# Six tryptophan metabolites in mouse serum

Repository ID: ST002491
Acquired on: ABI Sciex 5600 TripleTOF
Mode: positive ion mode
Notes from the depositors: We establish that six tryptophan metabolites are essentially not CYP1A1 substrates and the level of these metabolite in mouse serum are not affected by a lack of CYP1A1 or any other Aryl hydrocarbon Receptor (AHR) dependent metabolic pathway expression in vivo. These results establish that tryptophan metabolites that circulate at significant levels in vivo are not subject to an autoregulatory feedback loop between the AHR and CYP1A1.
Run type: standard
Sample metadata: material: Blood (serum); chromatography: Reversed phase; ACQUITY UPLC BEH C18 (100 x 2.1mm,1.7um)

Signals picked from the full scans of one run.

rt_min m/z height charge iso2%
15.97 843.4560 3.4e3 - -
15.97 813.6744 2.7e3 - -
15.97 800.5963 2.4e3 - -
15.97 815.6219 2.0e3 - -
15.97 184.0732 1.8e3 - -
16.02 795.5698 4.1e3 - -
16.02 793.5908 3.3e3 - -
16.02 827.0623 2.4e3 - -
16.02 840.5667 2.2e3 - -
16.02 413.2794 2.1e3 - -
16.02 876.5714 2.1e3 - -
16.02 814.0639 1.5e3 - -
16.02 816.0702 1.4e3 - -
16.06 748.6110 2.5e3 - -
16.06 758.1666 2.4e3 - -
16.06 920.2129 1.9e3 - -
16.06 766.5823 1.9e3 - -
16.06 770.5673 1.5e3 - -
16.06 793.0720 1.2e3 - -
16.10 831.5684 3.1e3 - -
16.10 721.5888 2.0e3 - -
16.10 833.6528 1.8e3 - -
16.10 752.5560 1.5e3 - -
16.15 745.5901 6.2e3 - -
16.15 790.5992 3.9e3 - -
16.15 821.6156 3.2e3 - -
16.15 796.0758 2.9e3 - -
16.15 892.8824 2.6e3 - -
16.15 779.5757 2.0e3 - -
16.15 792.6917 1.9e3 - -
16.15 425.2763 1.7e3 - -
16.15 890.5258 1.6e3 - -
16.15 397.3276 1.5e3 2 -
16.15 397.1819 1.4e3 - -
16.15 750.5447 1.2e3 - -
16.19 809.0945 5.3e3 - -
16.19 818.5903 4.6e3 - -
16.19 764.5944 3.0e3 - -
16.19 815.0690 2.8e3 - -
16.19 838.5535 2.4e3 - -
16.19 827.5517 1.9e3 - -
16.19 792.7073 1.8e3 - -
16.19 816.8172 1.5e3 - -
16.23 801.0541 2.2e3 - -
16.23 850.5484 2.2e3 - -
16.23 827.5635 2.1e3 - -
16.23 871.8742 2.0e3 - -
16.23 508.3661 1.9e3 - -
16.23 818.8571 1.9e3 - -
16.23 828.5603 1.8e3 - -
16.23 184.0728 1.8e3 - -
16.23 823.6148 1.7e3 - -
16.23 817.5761 1.5e3 - -
16.27 746.6018 9.9e3 - -
16.27 742.5703 4.9e3 - -
16.27 803.0535 2.4e3 - -
16.27 867.6447 2.0e3 - -
16.27 423.2674 1.6e3 - -
16.27 806.0778 1.6e3 - -
16.32 857.5806 4.4e3 - -
16.32 813.5471 2.3e3 2 -
16.32 748.5826 2.2e3 - -
16.32 627.5349 2.0e3 - -
16.32 341.1791 1.6e3 - -
16.36 821.6259 4.1e3 - -
16.36 830.5653 4.1e3 - -
16.36 771.6106 3.0e3 - -
16.36 766.5758 2.8e3 - -
16.36 746.5671 2.4e3 - -
16.36 819.5763 2.4e3 - -
16.36 816.5991 2.4e3 - -
16.36 228.1948 1.4e3 - -
16.36 865.5244 1.3e3 - -
16.40 802.0498 3.1e3 - -
16.40 420.7655 2.0e3 - -
16.45 759.6262 3.2e3 - -
16.45 818.8492 3.2e3 - -
16.45 808.0795 2.8e3 - -
16.45 820.5817 2.4e3 - -
16.45 759.5666 1.9e3 - -
16.45 844.6156 1.5e3 - -
16.49 784.1020 4.9e3 - -
16.49 778.5676 4.2e3 - -
16.49 785.0885 3.4e3 - -
16.49 810.0895 3.3e3 - -
16.49 796.6197 2.7e3 - -
16.49 777.5787 2.7e3 - -
16.49 819.6034 2.6e3 - -
16.49 803.5597 2.4e3 - -
16.49 798.0884 2.0e3 - -
16.49 797.0798 1.6e3 - -
16.49 850.5955 1.3e3 - -
16.53 769.5896 1.2e4 - -
16.53 434.2647 2.7e3 - -
16.53 767.5738 1.9e3 - -
16.53 815.5492 1.9e3 - -
16.53 399.7704 1.9e3 - -
16.53 790.5691 1.5e3 - -
16.53 815.6268 1.5e3 - -
16.53 721.5954 1.2e3 - -
16.53 340.1902 1.2e3 - -
16.58 744.5488 3.1e3 1 -
16.58 822.6153 2.3e3 - -
16.58 827.5762 2.1e3 - -
16.58 822.0941 1.6e3 - -
16.58 839.5567 1.3e3 - -
16.62 802.5513 3.4e3 - -
16.62 796.7405 2.2e3 - -
16.62 808.0243 1.9e3 - -
16.62 834.0839 1.9e3 - -
16.62 859.5927 1.7e3 - -
16.62 782.0775 1.7e3 - -
16.62 788.5446 1.5e3 - -
16.62 780.5609 1.3e3 - -
16.66 814.5573 3.4e3 2 -
16.66 720.5868 3.0e3 - -
16.66 850.5574 1.8e3 - -
16.66 423.2596 1.5e3 - -
16.66 827.0810 1.2e3 - -
16.71 792.5721 3.2e3 2 -
16.71 479.3288 2.3e3 - -
16.71 834.6558 2.2e3 - -
16.71 821.5847 2.0e3 - -
16.71 809.6576 1.6e3 - -
16.71 735.5701 1.4e3 - -
16.71 776.5926 1.2e3 - -
16.75 748.5834 2.1e3 - -
16.75 848.6071 1.9e3 - -
16.75 423.7634 1.5e3 - -
16.75 377.3243 1.4e3 - -
16.75 888.5179 1.3e3 - -
16.75 750.5292 1.3e3 - -
16.75 820.8776 1.3e3 - -
16.79 813.6641 3.3e3 - -
16.79 843.4554 2.7e3 - -
16.79 797.6227 2.5e3 - -
16.79 858.5918 2.2e3 - -
16.79 803.5676 1.9e3 - -
16.79 792.6996 1.7e3 - -
16.79 871.8693 1.7e3 - -
16.79 847.5487 1.6e3 - -
16.79 852.6053 1.3e3 - -
16.79 526.4317 1.2e3 - -
16.84 894.9904 3.6e3 - -
16.84 775.5974 3.6e3 - -
16.84 771.6078 3.0e3 - -
16.84 815.5702 3.0e3 - -
16.84 758.5634 2.9e3 - -
16.84 792.7076 2.8e3 1 -
16.84 413.2744 1.7e3 - -
16.84 361.1662 1.4e3 - -
16.84 751.5457 1.2e3 - -
16.84 338.1707 1.2e3 - -
16.88 744.5861 1.0e4 - -
16.88 482.4059 1.8e3 - -
16.88 817.0574 1.5e3 - -
16.92 443.3327 6.0e3 1 -
16.92 800.5693 3.2e3 1 -
16.92 487.3574 3.2e3 1 -
16.92 759.6356 2.5e3 - -
16.92 785.0764 2.3e3 - -
16.92 422.3822 1.5e3 - -
16.97 399.3071 4.7e3 1 -
16.97 815.5591 2.8e3 - -
16.97 434.7610 1.5e3 - -
16.97 760.6979 1.2e3 - -
17.01 745.5512 2.8e3 - -
17.01 433.7605 2.5e3 - -
17.01 860.6154 2.4e3 - -
17.01 399.7669 2.3e3 - -
17.01 397.1831 1.7e3 - -
17.01 810.6907 1.7e3 - -
17.05 256.2631 2.5e3 - -
17.05 795.5669 2.3e3 - -
17.05 908.5009 1.9e3 - -
17.05 767.5919 1.4e3 - -
17.10 783.5680 1.3e4 - -
17.10 808.0389 2.2e3 - -
17.10 779.5734 2.2e3 - -
17.10 829.5532 2.1e3 - -
17.10 822.6046 2.0e3 - -
17.10 824.5619 1.9e3 1 -
17.10 826.0488 1.7e3 - -
17.10 421.2572 1.6e3 - -
17.10 776.5679 1.6e3 - -
17.10 423.2655 1.5e3 2 -
17.14 478.3277 5.8e3 - -
17.14 771.5993 4.0e3 - -
17.14 420.7578 1.7e3 - -
17.14 792.5865 1.7e3 - -
17.14 861.6102 1.5e3 - -
17.18 760.5829 4.6e5 - -
17.18 793.0691 2.5e3 - -
17.18 400.2676 1.5e3 - -
17.18 821.5883 1.5e3 - -
17.18 839.5547 1.3e3 - -
17.22 762.5887 1.6e5 1 -
17.22 820.6163 5.2e3 - -
17.22 822.6270 2.3e3 - -
17.22 793.7120 2.2e3 - -
